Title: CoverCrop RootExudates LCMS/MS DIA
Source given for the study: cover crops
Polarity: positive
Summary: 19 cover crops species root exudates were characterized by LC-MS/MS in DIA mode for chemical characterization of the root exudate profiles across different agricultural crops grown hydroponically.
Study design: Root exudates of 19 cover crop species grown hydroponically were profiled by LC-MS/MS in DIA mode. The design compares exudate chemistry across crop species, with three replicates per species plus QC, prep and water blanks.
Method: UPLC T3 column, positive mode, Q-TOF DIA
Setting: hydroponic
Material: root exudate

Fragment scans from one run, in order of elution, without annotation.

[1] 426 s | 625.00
84.9599[23]; 91.0542[13]; 134.0601[20]; 152.0684[17]; 201.0470[22]; 222.1279[24]; 228.0845[21]; 240.2321[100]; 241.2353[14]; 252.1749[13]; 279.0931[21]; 317.1756[23]; 343.1869[12]; 371.1824[14]; 373.1979[62]; 374.2027[13]; 508.2882[19]; 529.2618[25]

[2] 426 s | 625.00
84.9598[45]; 91.0548[42]; 134.0609[42]; 152.0693[38]; 201.0465[42]; 222.1282[86]; 223.1317[25]; 228.0854[40]; 240.2322[100]; 279.0938[43]; 297.1468[32]; 309.1317[25]; 317.1753[75]; 343.1882[30]; 371.1825[28]; 373.1982[89]; 508.2871[43]; 529.2629[54]

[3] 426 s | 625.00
84.9602[40]; 91.0546[42]; 134.0603[30]; 152.0686[30]; 201.0469[31]; 207.1042[23]; 222.1281[100]; 223.1309[23]; 240.2328[41]; 279.0942[32]; 297.1464[55]; 309.1309[28]; 317.1762[71]; 343.1881[32]; 371.1830[27]; 373.1982[52]; 508.2875[30]; 529.2627[30]

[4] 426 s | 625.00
84.9598[28]; 91.0546[45]; 134.0600[22]; 152.0685[20]; 201.0464[32]; 207.1040[20]; 222.1281[100]; 223.1318[23]; 279.0936[30]; 286.2530[19]; 297.1467[67]; 309.1310[30]; 317.1767[54]; 343.1878[26]; 371.1821[18]; 373.1988[23]; 411.1609[19]; 429.1879[21]

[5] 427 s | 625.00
84.9598[25]; 91.0543[35]; 134.0604[19]; 152.0685[20]; 201.0470[22]; 207.1048[20]; 222.1279[100]; 223.1320[22]; 236.1432[17]; 279.0941[23]; 286.2535[18]; 297.1468[76]; 309.1312[25]; 317.1776[41]; 343.1878[22]; 371.1831[16]; 411.1620[27]; 429.1879[25]

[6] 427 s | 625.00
84.9601[25]; 91.0547[38]; 134.0607[19]; 152.0694[19]; 201.0471[25]; 207.1044[18]; 222.1280[100]; 223.1321[21]; 236.1429[20]; 279.0943[24]; 286.2537[18]; 297.1467[68]; 309.1317[19]; 317.1785[25]; 411.1624[37]; 429.1885[34]; 511.2705[17]; 583.2725[16]

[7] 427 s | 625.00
84.9598[30]; 91.0547[34]; 134.0603[26]; 152.0686[23]; 201.0472[27]; 207.1038[20]; 222.1277[100]; 223.1330[22]; 236.1438[28]; 240.1748[20]; 279.0939[27]; 286.2527[20]; 297.1467[61]; 343.2383[23]; 411.1626[49]; 429.1889[41]; 511.2697[23]; 533.3285[19]

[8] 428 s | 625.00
84.9599[41]; 91.0543[34]; 134.0604[33]; 152.0693[29]; 201.0471[35]; 207.1036[24]; 221.1193[23]; 222.1282[100]; 236.1444[33]; 240.1753[39]; 279.0942[37]; 286.2534[29]; 297.1467[50]; 411.1626[59]; 429.1880[42]; 511.2697[34]; 529.2645[34]; 565.2631[28]

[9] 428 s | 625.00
84.9598[59]; 134.0605[48]; 152.0692[45]; 201.0468[59]; 222.1281[100]; 236.1437[39]; 240.1759[67]; 279.0941[58]; 286.2540[40]; 297.1464[38]; 311.1471[39]; 395.1539[38]; 411.1630[63]; 429.1886[42]; 438.2251[47]; 511.2657[37]; 529.2635[70]; 565.2617[41]

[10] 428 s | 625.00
84.9595[86]; 91.0546[50]; 134.0599[67]; 152.0692[61]; 201.0461[71]; 222.1274[84]; 240.1750[99]; 279.0943[75]; 286.2518[61]; 311.1466[71]; 335.2203[55]; 395.1470[45]; 411.1634[65]; 432.3113[47]; 438.2248[70]; 509.3235[49]; 511.2679[49]; 529.2626[100]

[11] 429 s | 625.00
84.9601[83]; 91.0549[49]; 134.0603[77]; 152.0699[86]; 201.0470[79]; 240.1752[87]; 279.0946[90]; 286.2534[55]; 311.1469[88]; 333.2027[49]; 335.2200[65]; 343.1881[52]; 375.2146[49]; 395.1577[100]; 432.3112[51]; 438.2270[52]; 509.3206[50]; 529.2620[88]

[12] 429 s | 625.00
84.9597[68]; 134.0604[80]; 152.0701[80]; 201.0470[59]; 222.1868[40]; 240.1747[40]; 279.0934[67]; 286.2532[51]; 311.1472[63]; 333.2043[39]; 335.2211[58]; 343.1890[63]; 356.2410[46]; 375.2148[45]; 395.1603[100]; 415.1754[36]; 529.2623[47]; 573.2905[52]

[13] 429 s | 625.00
84.9600[77]; 134.0605[100]; 152.0700[98]; 201.0471[60]; 254.1901[45]; 279.0939[63]; 286.2534[49]; 288.2892[40]; 311.1475[56]; 333.2040[41]; 335.2203[75]; 339.1929[55]; 343.1877[73]; 345.2038[43]; 356.2406[42]; 375.2133[43]; 395.1601[98]; 573.2892[73]

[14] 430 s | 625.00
84.9601[56]; 91.0544[32]; 134.0606[100]; 152.0697[83]; 201.0468[62]; 254.1908[44]; 279.0933[67]; 286.2531[41]; 288.2898[52]; 335.2196[57]; 339.1923[90]; 343.1876[59]; 345.2025[65]; 356.2407[32]; 375.2126[31]; 395.1628[72]; 411.1622[49]; 573.2878[66]

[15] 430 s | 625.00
84.9602[43]; 134.0603[68]; 152.0691[58]; 201.0467[39]; 254.1909[28]; 271.1879[22]; 279.0935[43]; 286.2527[28]; 288.2897[39]; 296.3315[25]; 335.2199[34]; 339.1931[100]; 343.1888[29]; 345.2037[56]; 395.1641[33]; 411.1635[48]; 529.2628[24]; 573.2886[32]

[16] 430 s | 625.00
84.9599[34]; 134.0602[68]; 152.0700[50]; 201.0474[33]; 254.1918[21]; 271.1895[21]; 279.0938[31]; 286.2535[18]; 288.2902[21]; 296.3320[23]; 333.2038[17]; 335.2203[22]; 339.1930[100]; 340.1964[19]; 345.2035[47]; 411.1631[48]; 529.2627[20]; 573.2894[18]

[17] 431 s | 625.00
84.9602[34]; 91.0543[18]; 134.0605[96]; 152.0703[72]; 201.0467[31]; 214.2536[25]; 271.1879[23]; 279.0945[29]; 286.2542[23]; 296.3323[20]; 333.2047[18]; 335.2205[26]; 339.1935[100]; 340.1969[18]; 345.2036[40]; 353.1590[17]; 411.1632[49]; 529.2641[26]

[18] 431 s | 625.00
84.9602[29]; 134.0603[100]; 152.0701[66]; 201.0472[26]; 214.2533[56]; 271.1903[20]; 279.0943[28]; 286.2533[17]; 311.1486[15]; 331.1527[18]; 339.1931[55]; 345.2034[22]; 353.1592[16]; 355.1875[17]; 411.1638[29]; 565.7610[16]; 573.2880[21]; 609.2896[15]

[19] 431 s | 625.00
84.9602[23]; 134.0605[93]; 152.0703[63]; 201.0470[22]; 214.2538[100]; 215.2577[16]; 271.1890[16]; 279.0939[23]; 286.2532[14]; 311.1485[16]; 317.1727[19]; 331.1522[34]; 339.1924[30]; 353.1582[15]; 355.1894[19]; 411.1627[16]; 573.2896[27]; 609.2893[14]

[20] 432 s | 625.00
84.9598[17]; 134.0602[57]; 152.0704[40]; 201.0473[14]; 214.2531[100]; 215.2565[15]; 271.1887[11]; 279.0940[14]; 286.2533[11]; 311.1482[10]; 317.1731[17]; 331.1522[38]; 339.1929[9]; 353.1570[10]; 355.1876[14]; 507.2536[8]; 573.2880[22]; 609.2907[8]

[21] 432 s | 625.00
84.9600[16]; 91.0550[9]; 105.0337[9]; 134.0605[58]; 152.0701[47]; 201.0471[17]; 214.2536[100]; 215.2567[17]; 271.1902[12]; 279.0942[18]; 286.2531[13]; 311.1489[8]; 317.1729[19]; 331.1523[51]; 353.1588[8]; 355.1889[12]; 507.2554[11]; 573.2877[21]

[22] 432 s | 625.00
84.9599[19]; 91.0547[10]; 105.0340[10]; 134.0602[100]; 152.0704[80]; 201.0468[19]; 214.2534[90]; 215.2570[12]; 271.1889[10]; 279.0938[18]; 286.2530[16]; 298.2538[11]; 317.1722[19]; 331.1520[57]; 339.1942[10]; 355.1880[12]; 507.2533[14]; 573.2895[18]

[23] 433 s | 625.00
84.9599[8]; 134.0604[100]; 135.0644[9]; 152.0707[92]; 153.0736[8]; 201.0471[8]; 214.2537[22]; 279.0946[8]; 286.2536[6]; 317.1737[6]; 331.1521[20]; 339.1940[6]; 469.3307[9]; 487.3404[9]; 513.2681[5]; 558.7698[8]; 559.2717[6]; 620.3933[12]

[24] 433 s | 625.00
116.0499[4]; 134.0604[100]; 135.0640[9]; 152.0709[97]; 153.0735[9]; 214.2541[5]; 279.0947[4]; 331.1523[5]; 469.3314[10]; 487.3421[11]; 513.2704[5]; 558.7702[7]; 559.2727[6]; 590.2081[5]; 620.3943[14]; 621.3986[6]

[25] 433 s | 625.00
116.0503[5]; 134.0603[95]; 135.0636[9]; 152.0708[100]; 153.0738[9]; 469.3307[10]; 487.3415[12]; 558.7703[8]; 559.2723[6]; 590.2075[6]; 620.3939[16]; 621.3970[7]

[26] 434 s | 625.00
116.0500[4]; 134.0605[95]; 135.0637[8]; 152.0710[100]; 153.0739[9]; 469.3306[11]; 487.3419[14]; 488.3454[4]; 558.7708[9]; 559.2724[6]; 590.2082[6]; 620.3947[18]; 621.3979[7]

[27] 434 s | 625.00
116.0497[5]; 134.0603[96]; 135.0634[8]; 152.0708[100]; 153.0737[9]; 454.2206[4]; 469.3306[11]; 487.3409[13]; 558.7703[9]; 559.2724[6]; 590.2070[6]; 620.3939[17]; 621.3976[7]

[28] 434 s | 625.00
116.0497[4]; 134.0603[99]; 135.0639[9]; 152.0708[100]; 153.0735[9]; 299.1835[6]; 454.2199[5]; 469.3303[10]; 487.3414[12]; 558.7700[9]; 559.2724[6]; 573.2882[5]; 590.2070[5]; 620.3938[15]; 621.3970[6]

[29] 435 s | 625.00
134.0604[100]; 135.0641[8]; 152.0708[95]; 153.0737[9]; 172.1698[6]; 228.2693[9]; 254.1901[6]; 279.0940[5]; 299.1834[12]; 454.2202[6]; 469.3301[9]; 487.3415[11]; 558.7692[9]; 559.2730[6]; 573.2886[7]; 617.3154[6]; 620.3947[14]; 621.3954[6]

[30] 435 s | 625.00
84.9599[10]; 134.0603[100]; 152.0707[95]; 172.1701[19]; 201.0472[11]; 228.2693[39]; 236.1439[9]; 254.1907[16]; 279.0936[11]; 299.1837[21]; 341.2092[12]; 358.2250[9]; 400.2675[12]; 469.3313[10]; 487.3419[10]; 573.2877[9]; 617.3156[14]; 620.3945[14]

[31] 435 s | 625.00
84.9599[19]; 134.0603[93]; 152.0705[86]; 172.1701[33]; 201.0471[19]; 222.1277[16]; 228.2693[100]; 229.2726[15]; 236.1437[20]; 254.1905[34]; 279.0941[18]; 299.1834[28]; 341.2089[38]; 357.2024[18]; 358.2258[15]; 400.2673[25]; 573.2891[13]; 617.3146[24]

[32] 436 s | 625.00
84.9603[22]; 134.0604[53]; 152.0706[46]; 172.1700[29]; 201.0468[18]; 222.1276[21]; 228.2693[100]; 229.2728[17]; 236.1439[27]; 242.2859[20]; 254.1911[33]; 279.0934[19]; 299.1844[15]; 341.2090[47]; 357.2023[16]; 400.2666[25]; 438.2262[16]; 617.3143[16]

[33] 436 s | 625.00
84.9603[25]; 134.0603[45]; 152.0700[41]; 172.1700[23]; 201.0462[23]; 222.1279[27]; 228.2689[100]; 236.1442[38]; 242.2845[38]; 254.1908[43]; 279.0940[24]; 341.2090[63]; 357.2029[18]; 400.2678[27]; 409.2471[18]; 438.2263[22]; 573.2884[23]; 617.3163[19]

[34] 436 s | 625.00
84.9600[38]; 134.0605[55]; 152.0696[47]; 201.0469[42]; 221.1210[26]; 222.1275[37]; 228.2689[100]; 236.1438[57]; 238.1597[24]; 242.2847[66]; 254.1905[45]; 279.0942[40]; 341.2083[91]; 400.2668[25]; 409.2448[31]; 438.2264[31]; 573.2878[37]; 617.3151[33]

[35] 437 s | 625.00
84.9599[51]; 134.0601[80]; 152.0698[69]; 201.0466[50]; 221.1196[27]; 222.1278[33]; 228.2689[64]; 236.1438[62]; 242.2847[58]; 254.1909[41]; 279.0937[43]; 286.2531[24]; 298.2519[26]; 341.2090[100]; 409.2468[30]; 438.2249[24]; 573.2882[44]; 617.3143[69]

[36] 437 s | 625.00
84.9599[49]; 134.0605[100]; 152.0700[74]; 201.0473[46]; 222.1272[28]; 228.2692[36]; 236.1438[49]; 242.2839[34]; 254.1917[31]; 279.0946[50]; 286.2541[26]; 298.2535[43]; 341.2086[79]; 411.1622[33]; 483.2682[25]; 573.2897[33]; 617.3138[88]; 618.3188[26]

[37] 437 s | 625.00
84.9601[51]; 134.0602[100]; 152.0698[77]; 152.1443[31]; 180.1389[52]; 201.0470[47]; 222.1282[27]; 236.1436[27]; 254.1917[28]; 266.1913[27]; 279.0939[47]; 286.2540[31]; 298.2533[58]; 320.2196[30]; 341.2087[72]; 411.1629[47]; 483.2697[27]; 617.3140[92]

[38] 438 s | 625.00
84.9597[55]; 134.0602[100]; 152.0699[74]; 152.1435[49]; 180.1386[94]; 201.0471[64]; 279.0938[69]; 286.2538[45]; 298.2534[79]; 320.2201[56]; 333.2053[30]; 341.2089[49]; 357.2057[28]; 411.1632[71]; 483.2633[52]; 495.1262[29]; 589.4096[31]; 617.3152[58]

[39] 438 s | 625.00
84.9599[82]; 134.0603[85]; 152.0698[78]; 152.1440[52]; 180.1392[100]; 201.0467[66]; 279.0942[72]; 286.2530[55]; 298.2535[87]; 320.2207[59]; 333.2048[38]; 341.2097[44]; 357.2036[44]; 411.1634[71]; 431.2605[38]; 483.2634[72]; 505.3344[37]; 617.3161[45]

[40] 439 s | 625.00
84.9602[99]; 134.0604[100]; 152.0693[89]; 180.1388[83]; 201.0472[93]; 228.1384[59]; 254.1909[44]; 262.1788[52]; 279.0931[96]; 286.2531[62]; 298.2522[78]; 320.2208[57]; 357.2039[65]; 411.1626[61]; 431.2627[55]; 483.2605[80]; 505.3333[63]; 617.3144[57]

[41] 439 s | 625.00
84.9601[100]; 116.1075[44]; 134.0607[75]; 152.0691[62]; 201.0469[94]; 228.1392[59]; 262.1780[88]; 279.0938[92]; 286.2536[64]; 298.2523[53]; 333.2046[44]; 357.1678[49]; 357.2039[60]; 431.2616[51]; 483.2617[57]; 505.3332[67]; 513.2836[47]; 617.3152[71]

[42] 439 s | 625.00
84.9597[60]; 130.1596[25]; 134.0602[39]; 152.0698[42]; 201.0474[58]; 228.1390[43]; 262.1782[100]; 279.0935[56]; 286.2538[38]; 298.2531[28]; 333.2026[25]; 341.2093[26]; 357.1670[35]; 357.2047[41]; 431.2625[31]; 505.3353[50]; 513.2844[30]; 617.3147[78]

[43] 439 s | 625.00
84.9601[45]; 111.0448[24]; 130.1597[24]; 134.0611[29]; 152.0688[28]; 201.0474[39]; 228.1393[22]; 262.1773[100]; 279.0937[39]; 286.2537[26]; 298.2543[25]; 333.2050[29]; 357.1647[25]; 357.2037[34]; 431.2609[29]; 505.3349[41]; 617.3148[78]; 618.3180[24]

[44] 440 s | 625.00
84.9601[48]; 111.0447[27]; 130.1596[25]; 134.0603[37]; 152.0693[37]; 201.0470[47]; 262.1777[100]; 279.0934[43]; 286.2531[30]; 333.2069[30]; 357.1676[27]; 357.2032[42]; 431.2616[31]; 444.2940[34]; 505.3350[58]; 597.2886[23]; 617.3151[100]; 618.3198[25]

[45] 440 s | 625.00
84.9599[58]; 134.0600[50]; 152.0696[53]; 201.0464[60]; 262.1778[96]; 279.0941[63]; 286.2527[34]; 298.2525[34]; 300.2683[34]; 333.2044[29]; 357.2028[55]; 431.2612[33]; 444.2931[56]; 505.3352[78]; 522.3030[30]; 597.2898[34]; 617.3138[100]; 618.3206[30]

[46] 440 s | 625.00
84.9601[70]; 134.0602[74]; 152.0698[72]; 201.0472[68]; 262.1782[73]; 279.0939[63]; 286.2536[39]; 298.2530[35]; 300.2691[44]; 333.2061[36]; 357.2029[62]; 418.3312[41]; 431.2630[37]; 444.2935[83]; 505.3343[100]; 522.3034[40]; 597.2892[48]; 617.3149[93]

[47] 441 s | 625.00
84.9599[51]; 134.0609[72]; 152.0698[59]; 201.0469[47]; 262.1778[30]; 279.0938[47]; 286.2528[32]; 295.1826[26]; 298.2540[28]; 300.2695[34]; 333.2050[27]; 357.2033[47]; 418.3320[33]; 436.2102[100]; 444.2929[66]; 505.3343[83]; 597.2904[38]; 617.3142[51]

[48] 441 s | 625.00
84.9602[18]; 134.0606[24]; 152.0696[20]; 201.0469[17]; 228.1385[10]; 279.0945[17]; 286.2530[11]; 300.2700[9]; 333.2050[9]; 357.2027[18]; 418.3317[10]; 431.2617[9]; 436.2098[100]; 437.2143[27]; 444.2934[22]; 505.3346[34]; 597.2903[16]; 617.3147[17]

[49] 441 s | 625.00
84.9599[10]; 134.0601[11]; 152.0696[10]; 201.0475[8]; 228.1385[5]; 279.0939[9]; 282.1856[5]; 286.2529[6]; 357.2032[15]; 429.1884[4]; 436.2094[100]; 437.2130[27]; 444.2935[11]; 450.3799[5]; 505.3343[19]; 511.1584[4]; 597.2883[8]; 617.3152[8]

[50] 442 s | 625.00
84.9598[7]; 134.0609[6]; 152.0703[6]; 201.0472[7]; 279.0940[7]; 282.1856[5]; 357.2035[12]; 429.1893[4]; 436.2095[100]; 437.2132[27]; 444.2941[5]; 505.3344[13]; 511.1573[7]; 597.2880[5]; 617.3151[5]

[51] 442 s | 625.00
84.9602[6]; 134.0604[5]; 152.0696[5]; 201.0470[6]; 279.0938[6]; 282.1862[5]; 357.2034[12]; 429.1894[4]; 436.2097[100]; 437.2133[25]; 505.3342[13]; 511.1573[9]

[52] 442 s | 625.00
84.9600[7]; 134.0602[5]; 152.0688[5]; 201.0471[6]; 279.0934[7]; 282.1867[5]; 300.2687[5]; 357.2030[12]; 429.1888[5]; 436.2095[100]; 437.2137[26]; 505.3343[16]; 511.1573[13]

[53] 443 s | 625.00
84.9601[11]; 134.0605[8]; 152.0692[8]; 201.0475[11]; 222.1284[7]; 279.0943[10]; 286.2539[7]; 300.2697[8]; 321.1342[5]; 333.2032[5]; 335.2198[10]; 357.2050[13]; 429.1907[5]; 436.2100[100]; 437.2140[27]; 505.3352[24]; 506.3396[6]; 511.1580[16]

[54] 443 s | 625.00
84.9600[20]; 91.0548[8]; 134.0602[12]; 152.0690[11]; 201.0469[18]; 222.1278[28]; 223.1316[7]; 279.0939[19]; 286.2533[11]; 300.2696[10]; 333.2045[10]; 335.2209[29]; 357.2039[16]; 436.2098[100]; 437.2150[27]; 505.3348[43]; 506.3393[10]; 511.1579[21]

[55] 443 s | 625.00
84.9603[43]; 134.0608[29]; 152.0692[28]; 201.0469[40]; 207.1043[22]; 222.1282[100]; 223.1317[22]; 279.0941[40]; 286.2551[27]; 333.2048[20]; 335.2215[98]; 336.2244[19]; 357.2046[21]; 436.2104[100]; 437.2140[30]; 505.3347[82]; 506.3375[18]; 511.1578[25]

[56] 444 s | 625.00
84.9597[23]; 119.0863[9]; 134.0610[19]; 152.0691[16]; 201.0473[25]; 207.1048[20]; 222.1281[100]; 223.1329[23]; 279.0940[25]; 286.2528[14]; 333.2042[12]; 335.2216[82]; 336.2258[15]; 357.2018[10]; 436.2108[25]; 505.3349[49]; 506.3379[11]; 511.1595[10]

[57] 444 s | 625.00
84.9602[19]; 91.0549[7]; 134.0603[15]; 152.0689[11]; 165.0706[7]; 201.0467[18]; 206.0982[7]; 207.1041[20]; 222.1285[100]; 223.1319[19]; 279.0939[16]; 286.2543[8]; 333.2040[8]; 335.2216[62]; 336.2258[12]; 494.4052[7]; 505.3354[33]; 511.1580[8]

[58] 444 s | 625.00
84.9599[13]; 91.0552[6]; 134.0611[10]; 152.0692[10]; 165.0700[7]; 201.0469[14]; 207.1046[20]; 222.1284[100]; 223.1317[20]; 228.0854[8]; 279.0942[15]; 286.2549[6]; 335.2215[41]; 336.2258[8]; 488.3195[6]; 505.3347[21]; 511.1574[10]; 522.3033[10]

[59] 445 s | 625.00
84.9601[13]; 134.0605[10]; 152.0690[9]; 165.0704[6]; 201.0470[11]; 207.1046[17]; 222.1282[100]; 223.1316[18]; 228.0853[10]; 279.0942[12]; 335.2214[29]; 336.2246[6]; 355.1878[7]; 488.3208[10]; 505.3346[18]; 511.1580[18]; 522.3043[15]; 617.3153[6]

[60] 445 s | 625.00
84.9597[13]; 134.0601[9]; 152.0696[7]; 201.0469[13]; 207.1046[18]; 222.1283[100]; 223.1315[17]; 228.0848[10]; 279.0937[12]; 286.2533[7]; 335.2212[20]; 339.1940[11]; 355.1888[9]; 488.3206[14]; 505.3356[17]; 511.1585[25]; 522.3046[19]; 617.3142[7]

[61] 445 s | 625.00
84.9600[16]; 134.0603[10]; 152.0681[10]; 201.0470[15]; 207.1048[18]; 222.1283[100]; 223.1322[18]; 228.0848[9]; 279.0945[16]; 300.2703[8]; 335.2205[16]; 339.1935[19]; 355.1896[11]; 488.3199[19]; 505.3345[16]; 511.1583[32]; 522.3035[20]; 617.3160[10]

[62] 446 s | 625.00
84.9600[21]; 134.0608[13]; 201.0473[19]; 207.1043[19]; 222.1283[100]; 223.1326[18]; 228.0857[13]; 279.0948[20]; 286.2534[11]; 300.2685[12]; 335.2202[15]; 339.1936[29]; 429.1879[16]; 488.3191[28]; 505.3358[18]; 511.1577[38]; 522.3033[18]; 617.3146[11]

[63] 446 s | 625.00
84.9602[31]; 134.0606[20]; 152.0685[16]; 201.0466[30]; 207.1043[20]; 222.1283[100]; 223.1323[18]; 279.0945[29]; 286.2545[16]; 300.2691[17]; 317.1367[18]; 328.1911[28]; 335.2202[18]; 339.1933[44]; 429.1885[36]; 488.3200[37]; 505.3351[22]; 511.1582[44]

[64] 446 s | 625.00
84.9602[52]; 134.0607[32]; 152.0686[25]; 201.0472[48]; 208.1125[39]; 222.1282[100]; 234.1281[25]; 252.1755[25]; 279.0936[50]; 286.2535[28]; 317.1367[42]; 328.1911[84]; 333.2043[25]; 339.1933[55]; 429.1892[87]; 488.3194[42]; 505.3347[32]; 511.1576[51]

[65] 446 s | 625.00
84.9599[51]; 134.0603[31]; 152.0694[31]; 201.0469[51]; 208.1122[47]; 222.1281[71]; 234.1273[27]; 252.1756[42]; 279.0940[49]; 286.2531[26]; 317.1369[40]; 328.1912[99]; 329.1957[25]; 335.2191[25]; 339.1934[38]; 429.1887[100]; 488.3190[28]; 511.1570[30]

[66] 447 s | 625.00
84.9604[50]; 134.0607[32]; 152.0683[31]; 201.0479[45]; 208.1124[63]; 209.1176[24]; 222.1285[57]; 252.1749[65]; 279.0939[45]; 317.1370[30]; 328.1914[94]; 329.1953[22]; 333.2031[24]; 335.2195[23]; 339.1934[27]; 373.1995[23]; 429.1890[100]; 562.4204[24]

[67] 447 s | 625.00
81.0702[20]; 84.9601[100]; 91.0541[22]; 134.0613[30]; 152.0672[24]; 201.0465[29]; 208.1127[64]; 209.1177[23]; 222.1290[53]; 252.1759[83]; 253.1810[25]; 279.0944[31]; 317.1380[20]; 328.1922[60]; 339.1925[21]; 373.1996[21]; 429.1901[64]; 562.4214[23]

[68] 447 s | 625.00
84.9601[36]; 134.0604[26]; 152.0694[21]; 201.0470[32]; 207.1035[19]; 208.1123[57]; 209.1163[23]; 222.1278[60]; 252.1755[100]; 253.1811[24]; 279.0941[33]; 328.1913[38]; 335.2191[18]; 339.1937[18]; 373.1982[23]; 429.1890[46]; 562.4197[30]; 617.3179[17]

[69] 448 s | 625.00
84.9598[32]; 134.0599[26]; 152.0679[22]; 201.0464[29]; 207.1034[22]; 208.1125[55]; 222.1279[76]; 223.1308[15]; 252.1751[100]; 253.1815[26]; 279.0936[30]; 328.1911[17]; 335.2197[16]; 339.1945[19]; 373.1989[20]; 429.1889[24]; 511.1574[19]; 562.4183[23]

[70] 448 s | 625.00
81.0706[19]; 84.9600[97]; 91.0556[20]; 95.0862[19]; 134.0603[29]; 152.0698[23]; 201.0477[30]; 207.1050[26]; 208.1124[51]; 209.1178[18]; 222.1286[100]; 223.1322[21]; 252.1760[98]; 253.1808[27]; 279.0950[34]; 333.2038[18]; 335.2203[18]; 511.1595[19]

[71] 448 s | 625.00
84.9600[33]; 134.0606[34]; 152.0689[24]; 201.0473[29]; 207.1043[28]; 208.1121[37]; 222.1277[100]; 223.1318[18]; 252.1749[81]; 253.1766[16]; 257.1168[18]; 277.1795[13]; 279.0937[28]; 331.1898[13]; 333.2039[16]; 335.2205[16]; 373.1982[13]; 511.1591[21]

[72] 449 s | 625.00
84.9598[32]; 91.0549[13]; 134.0601[39]; 152.0687[25]; 201.0462[27]; 207.1039[28]; 208.1118[29]; 222.1279[100]; 223.1322[17]; 252.1745[62]; 253.1773[14]; 257.1143[20]; 279.0937[27]; 333.2048[16]; 335.2187[15]; 358.1270[15]; 495.2667[16]; 511.1577[14]

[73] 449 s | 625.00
84.9599[39]; 134.0603[53]; 152.0691[32]; 201.0467[33]; 207.1035[27]; 208.1122[25]; 222.1279[100]; 223.1310[19]; 252.1748[50]; 257.1160[31]; 279.0941[32]; 331.1882[18]; 333.2037[19]; 335.2198[19]; 358.1262[21]; 359.2667[17]; 495.2717[30]; 532.3460[21]

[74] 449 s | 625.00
84.9598[48]; 134.0604[78]; 152.0687[36]; 201.0469[44]; 207.1043[28]; 208.1116[21]; 222.1278[100]; 228.0840[26]; 252.1745[48]; 257.1146[29]; 279.0940[43]; 333.2029[22]; 335.2193[22]; 358.1266[32]; 359.2668[22]; 495.2714[36]; 532.3453[34]; 617.3151[21]
